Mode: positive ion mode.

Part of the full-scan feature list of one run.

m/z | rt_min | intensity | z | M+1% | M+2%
679.309 | 8.03 | 6.1e0 | - | - | -
108.967 | 8.03 | 3.0e0 | - | - | -
100.013 | 8.04 | 5.1e0 | - | - | -
153.989 | 8.05 | 6.1e0 | - | - | -
199.178 | 8.05 | 3.0e0 | - | - | -
1463.845 | 8.05 | 2.0e0 | - | - | -
111.986 | 8.07 | 2.7e1 | - | - | -
137.988 | 8.07 | 5.1e0 | - | - | -
100.512 | 8.08 | 1.7e1 | - | - | -
108.971 | 8.08 | 4.1e0 | - | - | -
160.958 | 8.08 | 3.0e0 | - | - | -
110.019 | 8.09 | 2.6e1 | - | - | -
169.976 | 8.09 | 1.4e1 | - | - | -
185.990 | 8.10 | 4.1e0 | - | - | -
111.521 | 8.11 | 1.1e1 | - | - | -
149.028 | 8.12 | 8.6e0 | - | - | -
142.965 | 8.12 | 7.1e0 | - | - | -
131.982 | 8.12 | 4.1e0 | - | - | -
113.020 | 8.13 | 8.1e0 | - | - | -
170.101 | 8.14 | 2.0e0 | - | - | -
111.984 | 8.14 | 2.4e1 | - | - | -
100.016 | 8.14 | 7.1e0 | - | - | -
112.522 | 8.15 | 1.2e1 | - | - | -
549.327 | 8.15 | 5.1e0 | - | - | -
112.959 | 8.16 | 1.3e1 | - | - | -
303.889 | 8.16 | 8.1e0 | - | - | -
114.018 | 8.16 | 4.1e0 | - | - | -
158.006 | 8.17 | 1.7e1 | - | - | -
114.977 | 8.17 | 1.5e1 | - | - | -
184.985 | 8.17 | 1.5e1 | - | - | -
100.509 | 8.19 | 1.7e1 | - | - | -
154.990 | 8.19 | 2.0e1 | - | - | -
146.980 | 8.21 | 4.1e0 | - | - | -
100.958 | 8.21 | 4.1e0 | - | - | -
101.013 | 8.22 | 4.1e0 | - | - | -
175.158 | 8.22 | 3.0e0 | - | - | -
102.513 | 8.24 | 4.1e0 | - | - | -
512.837 | 8.25 | 2.0e0 | - | - | -
101.506 | 8.26 | 4.6e0 | - | - | -
171.145 | 8.26 | 3.0e0 | - | - | -
102.012 | 8.27 | 7.8e0 | - | - | -
149.025 | 8.27 | 2.0e0 | - | - | -
131.977 | 8.28 | 6.1e0 | - | - | -
144.999 | 8.28 | 4.1e0 | - | - | -
115.968 | 8.29 | 1.9e1 | - | - | -
160.992 | 8.29 | 3.0e0 | - | - | -
102.093 | 8.30 | 7.1e0 | - | - | -
235.175 | 8.32 | 4.1e0 | - | - | -
142.992 | 8.34 | 6.1e0 | - | - | -
100.965 | 8.34 | 3.0e0 | - | - | -
130.013 | 8.35 | 9.1e0 | - | - | -
102.127 | 8.35 | 5.1e0 | - | - | -
111.524 | 8.35 | 1.1e1 | - | - | -
113.016 | 8.35 | 9.1e0 | - | - | -
153.989 | 8.36 | 7.1e0 | - | - | -
139.987 | 8.37 | 2.0e1 | - | - | -
156.964 | 8.37 | 1.1e1 | - | - | -
124.953 | 8.37 | 4.1e0 | - | - | -
142.968 | 8.38 | 5.1e0 | - | - | -
169.983 | 8.39 | 2.0e1 | - | - | -
176.976 | 8.39 | 4.1e0 | - | - | -
111.989 | 8.41 | 1.9e1 | - | - | -
100.012 | 8.41 | 6.1e0 | - | - | -
494.815 | 8.41 | 2.0e0 | - | - | -
140.998 | 8.41 | 1.0e1 | - | - | -
169.978 | 8.43 | 2.1e1 | - | - | -
154.989 | 8.43 | 1.9e1 | - | - | -
130.012 | 8.44 | 9.1e0 | - | - | -
113.063 | 8.44 | 2.0e0 | - | - | -
147.978 | 8.45 | 5.1e0 | - | - | -
167.978 | 8.45 | 2.0e0 | - | - | -
100.511 | 8.46 | 2.4e1 | - | - | -
453.785 | 8.46 | 2.0e0 | - | - | -
102.011 | 8.47 | 9.1e0 | - | - | -
184.984 | 8.48 | 1.4e1 | - | - | -
127.962 | 8.48 | 3.0e0 | - | - | -
111.984 | 8.49 | 1.7e1 | - | - | -
410.813 | 8.49 | 3.0e0 | - | - | -
303.882 | 8.50 | 9.1e0 | - | - | -
102.022 | 8.50 | 7.2e0 | - | - | -
139.990 | 8.51 | 1.9e1 | - | - | -
140.994 | 8.51 | 9.8e0 | - | - | -
115.972 | 8.52 | 1.7e1 | - | - | -
391.298 | 8.52 | 4.1e0 | - | - | -
124.957 | 8.53 | 4.1e0 | - | - | -
241.888 | 8.55 | 1.8e1 | - | - | -
101.071 | 8.55 | 5.2e0 | - | - | -
110.021 | 8.57 | 3.1e1 | - | - | -
102.091 | 8.57 | 9.1e0 | - | - | -
144.976 | 8.57 | 7.1e0 | - | - | -
165.988 | 8.57 | 6.7e0 | - | - | -
101.512 | 8.57 | 3.0e0 | - | - | -
156.967 | 8.60 | 1.2e1 | - | - | -
131.970 | 8.60 | 5.1e0 | - | - | -
126.953 | 8.61 | 4.1e0 | - | - | -
109.020 | 8.61 | 3.0e0 | - | - | -
145.931 | 8.62 | 1.1e1 | - | - | -
145.969 | 8.62 | 8.0e0 | - | - | -
201.017 | 8.62 | 5.1e0 | - | - | -
417.255 | 8.62 | 4.1e0 | - | - | -
242.888 | 8.62 | 4.1e0 | - | - | -
115.965 | 8.63 | 1.7e1 | - | - | -
208.937 | 8.63 | 7.1e0 | - | - | -
140.954 | 8.63 | 4.3e0 | - | - | -
137.990 | 8.65 | 5.1e0 | - | - | -
258.893 | 8.66 | 1.3e1 | - | - | -
110.522 | 8.66 | 7.8e0 | - | - | -
151.948 | 8.67 | 2.0e0 | - | - | -
154.995 | 8.68 | 1.8e1 | - | - | -
139.990 | 8.68 | 2.1e1 | - | - | -
112.956 | 8.68 | 1.1e1 | - | - | -
127.974 | 8.68 | 7.1e0 | - | - | -
213.894 | 8.68 | 7.1e0 | - | - | -
101.011 | 8.68 | 7.1e0 | - | - | -
138.981 | 8.68 | 3.0e0 | - | - | -
149.962 | 8.71 | 6.1e0 | - | - | -
337.266 | 8.71 | 4.1e0 | - | - | -
139.994 | 8.72 | 1.5e1 | - | - | -
102.094 | 8.72 | 4.1e0 | - | - | -
111.524 | 8.73 | 1.6e1 | - | - | -
114.973 | 8.73 | 1.0e1 | - | - | -
102.031 | 8.73 | 5.1e0 | - | - | -
228.206 | 8.74 | 4.1e0 | - | - | -
153.990 | 8.74 | 1.2e1 | - | - | -
101.513 | 8.74 | 5.1e0 | - | - | -
146.985 | 8.74 | 3.0e0 | - | - | -
171.152 | 8.74 | 3.0e0 | - | - | -
147.968 | 8.75 | 4.8e0 | - | - | -
101.014 | 8.75 | 4.1e0 | - | - | -
154.998 | 8.76 | 1.7e1 | - | - | -
158.003 | 8.77 | 2.1e1 | - | - | -
101.073 | 8.77 | 6.1e0 | - | - | -
171.996 | 8.78 | 1.3e1 | - | - | -
138.973 | 8.78 | 5.1e0 | - | - | -
140.997 | 8.79 | 7.1e0 | - | - | -
151.969 | 8.79 | 2.0e0 | - | - | -
276.200 | 8.79 | 4.1e0 | - | - | -
140.956 | 8.80 | 4.1e0 | - | - | -
153.981 | 8.82 | 8.1e0 | - | - | -
115.964 | 8.83 | 2.1e1 | - | - | -
275.893 | 8.83 | 4.1e0 | - | - | -
112.520 | 8.84 | 9.1e0 | - | - | -
102.130 | 8.84 | 3.0e0 | - | - | -
145.953 | 8.86 | 1.2e1 | - | - | -
131.934 | 8.86 | 2.0e0 | - | - | -
159.973 | 8.87 | 1.4e1 | - | - | -
113.519 | 8.88 | 2.0e0 | - | - | -
137.986 | 8.89 | 6.1e0 | - | - | -
112.957 | 8.90 | 1.3e1 | - | - | -
127.962 | 8.90 | 5.1e0 | - | - | -
111.519 | 8.92 | 1.6e1 | - | - | -
109.986 | 8.92 | 2.7e0 | - | - | -
115.967 | 8.93 | 1.7e1 | - | - | -
282.921 | 8.93 | 8.1e0 | - | - | -
100.015 | 8.94 | 8.1e0 | - | - | -
453.786 | 8.94 | 3.0e0 | - | - | -
241.894 | 8.96 | 2.2e1 | - | - | -
139.987 | 8.96 | 1.7e1 | - | - | -
117.935 | 8.96 | 6.1e0 | - | - | -
147.974 | 8.97 | 6.1e0 | - | - | -
142.988 | 8.97 | 4.1e0 | - | - | -
371.319 | 8.97 | 2.0e0 | - | - | -
111.987 | 8.98 | 1.8e1 | - | - | -
111.520 | 8.98 | 1.7e1 | - | - | -
202.954 | 8.98 | 3.0e0 | - | - | -
140.993 | 8.99 | 1.1e1 | - | - | -
216.007 | 8.99 | 2.0e0 | - | - | -
281.116 | 9.01 | 1.6e1 | - | - | -
112.980 | 9.01 | 5.3e0 | - | - | -
391.279 | 9.01 | 3.0e0 | - | - | -
404.213 | 9.01 | 3.3e1 | - | - | -
419.240 | 9.01 | 2.8e1 | - | - | -
153.985 | 9.01 | 1.0e1 | - | - | -
482.133 | 9.01 | 3.0e0 | - | - | -
121.067 | 9.02 | 3.6e1 | - | - | -
474.256 | 9.02 | 3.4e1 | - | - | -
113.018 | 9.02 | 7.1e0 | - | - | -
282.112 | 9.02 | 6.1e0 | - | - | -
165.989 | 9.02 | 6.1e0 | - | - | -
112.959 | 9.03 | 1.7e1 | - | - | -
366.031 | 9.03 | 7.1e0 | - | - | -
411.170 | 9.03 | 3.0e0 | - | - | -
221.058 | 9.04 | 5.1e0 | - | - | -
491.124 | 9.04 | 5.1e0 | - | - | -
433.254 | 9.05 | 2.8e1 | - | - | -
169.984 | 9.05 | 1.9e1 | - | - | -
154.994 | 9.05 | 1.5e1 | - | - | -
110.518 | 9.05 | 3.0e0 | - | - | -
155.970 | 9.05 | 3.0e0 | - | - | -
223.053 | 9.05 | 3.0e0 | - | - | -
389.187 | 9.07 | 2.0e1 | - | - | -
112.518 | 9.07 | 1.1e1 | - | - | -
102.127 | 9.07 | 4.1e0 | - | - | -
129.066 | 9.07 | 4.1e0 | - | - | -
466.227 | 9.07 | 2.6e1 | - | - | -
474.254 | 9.08 | 3.6e1 | - | - | -
267.133 | 9.08 | 2.4e1 | - | - | -
112.965 | 9.09 | 1.3e1 | - | - | -
281.108 | 9.10 | 1.1e1 | - | - | -
140.992 | 9.12 | 1.5e1 | - | - | -
241.888 | 9.12 | 2.0e1 | - | - | -
184.988 | 9.12 | 1.4e1 | - | - | -
113.019 | 9.12 | 1.0e1 | - | - | -
153.978 | 9.12 | 9.1e0 | - | - | -
103.961 | 9.12 | 3.0e0 | - | - | -
130.011 | 9.13 | 9.3e0 | - | - | -
247.005 | 9.13 | 4.1e0 | - | - | -
111.987 | 9.14 | 2.4e1 | - | - | -
114.974 | 9.15 | 7.1e0 | - | - | -
101.507 | 9.15 | 7.1e0 | - | - | -
100.510 | 9.16 | 1.8e1 | - | - | -
159.967 | 9.18 | 1.4e1 | - | - | -
484.116 | 9.18 | 2.0e0 | - | - | -
102.031 | 9.18 | 9.1e0 | - | - | -
126.971 | 9.19 | 8.1e0 | - | - | -
213.892 | 9.19 | 3.0e0 | - | - | -
139.996 | 9.20 | 1.5e1 | - | - | -
113.021 | 9.20 | 1.0e1 | - | - | -
201.010 | 9.20 | 8.1e0 | - | - | -
147.073 | 9.20 | 7.1e0 | - | - | -
410.179 | 9.21 | 1.3e1 | - | - | -
121.067 | 9.22 | 2.7e1 | - | - | -
199.995 | 9.22 | 5.1e0 | - | - | -
433.251 | 9.23 | 2.3e1 | - | - | -
169.985 | 9.23 | 1.8e1 | - | - | -
140.999 | 9.23 | 1.0e1 | - | - | -
101.073 | 9.23 | 9.1e0 | - | - | -
139.991 | 9.23 | 2.5e1 | - | - | -
112.969 | 9.23 | 9.6e0 | - | - | -
149.026 | 9.23 | 6.1e0 | - | - | -
146.973 | 9.23 | 3.0e0 | - | - | -
267.130 | 9.24 | 1.8e1 | - | - | -
265.103 | 9.24 | 3.0e0 | - | - | -
151.950 | 9.24 | 2.0e0 | - | - | -
468.232 | 9.24 | 2.0e0 | - | - | -
157.999 | 9.25 | 1.5e1 | - | - | -
142.967 | 9.26 | 6.1e0 | - | - | -
102.126 | 9.26 | 3.0e0 | - | - | -
101.017 | 9.26 | 3.0e0 | - | - | -
111.523 | 9.27 | 1.3e1 | - | - | -
100.013 | 9.27 | 5.1e0 | - | - | -
301.907 | 9.27 | 3.0e0 | - | - | -
112.957 | 9.28 | 1.2e1 | - | - | -
116.978 | 9.28 | 5.1e0 | - | - | -
115.970 | 9.31 | 2.1e1 | - | - | -
112.520 | 9.31 | 1.1e1 | - | - | -
100.509 | 9.32 | 2.4e1 | - | - | -
111.522 | 9.32 | 1.4e1 | - | - | -
139.995 | 9.33 | 1.9e1 | - | - | -
184.994 | 9.33 | 1.8e1 | - | - | -
303.888 | 9.33 | 8.1e0 | - | - | -
101.055 | 9.33 | 4.1e0 | - | - | -
144.980 | 9.34 | 7.5e0 | - | - | -
110.019 | 9.35 | 3.2e1 | - | - | -
117.966 | 9.36 | 5.1e0 | - | - | -
110.984 | 9.37 | 3.0e0 | - | - | -
128.032 | 9.37 | 2.0e0 | - | - | -
158.005 | 9.38 | 1.1e1 | - | - | -
112.524 | 9.38 | 6.1e0 | - | - | -
100.513 | 9.39 | 2.3e1 | - | - | -
163.995 | 9.39 | 7.1e0 | - | - | -
114.973 | 9.40 | 1.1e1 | - | - | -
199.989 | 9.40 | 7.5e0 | - | - | -
153.016 | 9.40 | 5.1e0 | - | - | -
112.524 | 9.41 | 6.1e0 | - | - | -
147.966 | 9.42 | 7.1e0 | - | - | -
140.963 | 9.42 | 6.1e0 | - | - | -
124.972 | 9.43 | 3.3e0 | - | - | -
260.906 | 9.43 | 3.0e0 | - | - | -
102.091 | 9.44 | 4.1e0 | - | - | -
113.017 | 9.45 | 1.2e1 | - | - | -
337.276 | 9.45 | 6.1e0 | - | - | -
101.011 | 9.45 | 4.1e0 | - | - | -
184.984 | 9.47 | 1.9e1 | - | - | -
100.013 | 9.48 | 7.1e0 | - | - | -
101.081 | 9.48 | 5.1e0 | - | - | -
125.963 | 9.49 | 6.1e0 | - | - | -
112.960 | 9.50 | 1.7e1 | - | - | -
258.895 | 9.50 | 1.1e1 | - | - | -
114.978 | 9.50 | 1.1e1 | - | - | -
102.128 | 9.50 | 5.1e0 | - | - | -
139.994 | 9.51 | 2.2e1 | - | - | -
170.973 | 9.51 | 5.1e0 | - | - | -
237.938 | 9.51 | 2.0e0 | - | - | -
113.018 | 9.52 | 1.1e1 | - | - | -
130.011 | 9.52 | 9.1e0 | - | - | -
523.673 | 9.52 | 2.0e0 | - | - | -
148.971 | 9.53 | 3.0e0 | - | - | -
158.005 | 9.54 | 2.0e1 | - | - | -
169.986 | 9.55 | 1.8e1 | - | - | -
241.892 | 9.55 | 1.6e1 | - | - | -
112.519 | 9.55 | 8.6e0 | - | - | -
303.881 | 9.55 | 8.1e0 | - | - | -
101.012 | 9.55 | 4.1e0 | - | - | -
199.990 | 9.56 | 9.1e0 | - | - | -
110.021 | 9.56 | 2.9e1 | - | - | -
149.955 | 9.56 | 8.1e0 | - | - | -
101.072 | 9.56 | 6.1e0 | - | - | -
146.986 | 9.56 | 5.1e0 | - | - | -
101.510 | 9.56 | 5.1e0 | - | - | -
183.991 | 9.56 | 3.0e0 | - | - | -
157.086 | 9.57 | 4.1e0 | - | - | -
109.523 | 9.57 | 3.0e0 | - | - | -
114.970 | 9.58 | 7.1e0 | - | - | -
127.969 | 9.58 | 4.1e0 | - | - | -
100.510 | 9.59 | 2.3e1 | - | - | -
149.978 | 9.59 | 6.1e0 | - | - | -
109.027 | 9.60 | 4.1e0 | - | - | -
100.513 | 9.61 | 2.9e1 | - | - | -
115.969 | 9.62 | 2.3e1 | - | - | -
142.983 | 9.62 | 8.1e0 | - | - | -
100.023 | 9.62 | 5.3e0 | - | - | -
112.961 | 9.63 | 1.6e1 | - | - | -
110.021 | 9.64 | 3.0e1 | - | - | -
111.990 | 9.64 | 1.7e1 | - | - | -
112.525 | 9.64 | 1.0e1 | - | - | -
101.068 | 9.64 | 5.7e0 | - | - | -
101.507 | 9.65 | 5.4e0 | - | - | -
102.088 | 9.65 | 5.1e0 | - | - | -
282.216 | 9.66 | 3.0e0 | - | - | -
112.956 | 9.67 | 1.2e1 | - | - | -
102.128 | 9.67 | 6.7e0 | - | - | -
182.985 | 9.67 | 1.9e1 | - | - | -
145.936 | 9.67 | 1.4e1 | - | - | -
241.891 | 9.68 | 1.8e1 | - | - | -
124.960 | 9.68 | 3.0e0 | - | - | -
143.968 | 9.69 | 1.2e1 | - | - | -
102.094 | 9.69 | 6.1e0 | - | - | -
139.991 | 9.70 | 2.5e1 | - | - | -
275.203 | 9.70 | 4.1e0 | - | - | -
109.985 | 9.70 | 3.4e0 | - | - | -
111.985 | 9.71 | 1.2e1 | - | - | -
201.007 | 9.71 | 5.1e0 | - | - | -
153.123 | 9.72 | 2.0e0 | - | - | -
154.992 | 9.72 | 1.7e1 | - | - | -
176.979 | 9.72 | 5.1e0 | - | - | -
241.889 | 9.73 | 1.9e1 | - | - | -
183.087 | 9.74 | 7.1e0 | - | - | -
130.011 | 9.75 | 9.1e0 | - | - | -
158.007 | 9.76 | 1.7e1 | - | - | -
258.894 | 9.76 | 1.2e1 | - | - | -
172.001 | 9.76 | 9.1e0 | - | - | -
185.990 | 9.76 | 4.1e0 | - | - | -
184.981 | 9.77 | 1.9e1 | - | - | -
159.969 | 9.77 | 1.4e1 | - | - | -
102.009 | 9.77 | 3.0e0 | - | - | -
140.967 | 9.78 | 7.6e0 | - | - | -
101.009 | 9.78 | 4.1e0 | - | - | -
114.975 | 9.78 | 1.1e1 | - | - | -
140.992 | 9.78 | 8.1e0 | - | - | -
109.023 | 9.78 | 4.1e0 | - | - | -
143.963 | 9.79 | 1.9e1 | - | - | -
201.011 | 9.79 | 7.1e0 | - | - | -
100.511 | 9.82 | 2.3e1 | - | - | -
113.020 | 9.82 | 1.4e1 | - | - | -
258.900 | 9.82 | 1.2e1 | - | - | -
417.230 | 9.82 | 8.1e0 | - | - | -
142.963 | 9.82 | 5.2e0 | - | - | -
130.011 | 9.83 | 7.4e0 | - | - | -
111.984 | 9.84 | 2.2e1 | - | - | -
100.014 | 9.85 | 8.1e0 | - | - | -
159.974 | 9.86 | 1.4e1 | - | - | -
171.998 | 9.86 | 9.1e0 | - | - | -
143.046 | 9.87 | 4.1e0 | - | - | -
137.987 | 9.88 | 8.1e0 | - | - | -
184.987 | 9.89 | 2.1e1 | - | - | -
101.507 | 9.89 | 4.1e0 | - | - | -
110.020 | 9.92 | 3.0e1 | - | - | -
116.965 | 9.92 | 2.0e0 | - | - | -
153.988 | 9.93 | 5.1e0 | - | - | -
147.054 | 9.93 | 2.0e0 | - | - | -
241.894 | 9.94 | 2.0e1 | - | - | -
101.073 | 9.94 | 5.1e0 | - | - | -
417.249 | 9.96 | 5.1e0 | - | - | -
139.994 | 9.97 | 2.5e1 | - | - | -
101.506 | 9.97 | 2.0e0 | - | - | -
110.522 | 9.98 | 6.1e0 | - | - | -
130.013 | 9.99 | 9.1e0 | - | - | -
109.024 | 9.99 | 5.1e0 | - | - | -
115.968 | 10.00 | 2.2e1 | - | - | -
303.885 | 10.00 | 8.1e0 | - | - | -
282.909 | 10.00 | 6.1e0 | - | - | -
147.963 | 10.00 | 4.1e0 | - | - | -
410.816 | 10.00 | 3.0e0 | - | - | -
111.522 | 10.00 | 1.9e1 | - | - | -
111.981 | 10.01 | 1.4e1 | - | - | -
113.017 | 10.02 | 9.3e0 | - | - | -
111.985 | 10.04 | 2.0e1 | - | - | -
125.973 | 10.04 | 6.1e0 | - | - | -
158.005 | 10.05 | 1.9e1 | - | - | -
156.963 | 10.05 | 7.1e0 | - | - | -
126.958 | 10.05 | 6.1e0 | - | - | -
117.959 | 10.06 | 9.0e0 | - | - | -
337.280 | 10.06 | 5.9e0 | - | - | -
102.096 | 10.06 | 5.1e0 | - | - | -
171.997 | 10.08 | 6.9e0 | - | - | -
187.973 | 10.08 | 6.1e0 | - | - | -
241.886 | 10.09 | 1.7e1 | - | - | -
112.521 | 10.11 | 1.3e1 | - | - | -
102.129 | 10.11 | 5.1e0 | - | - | -
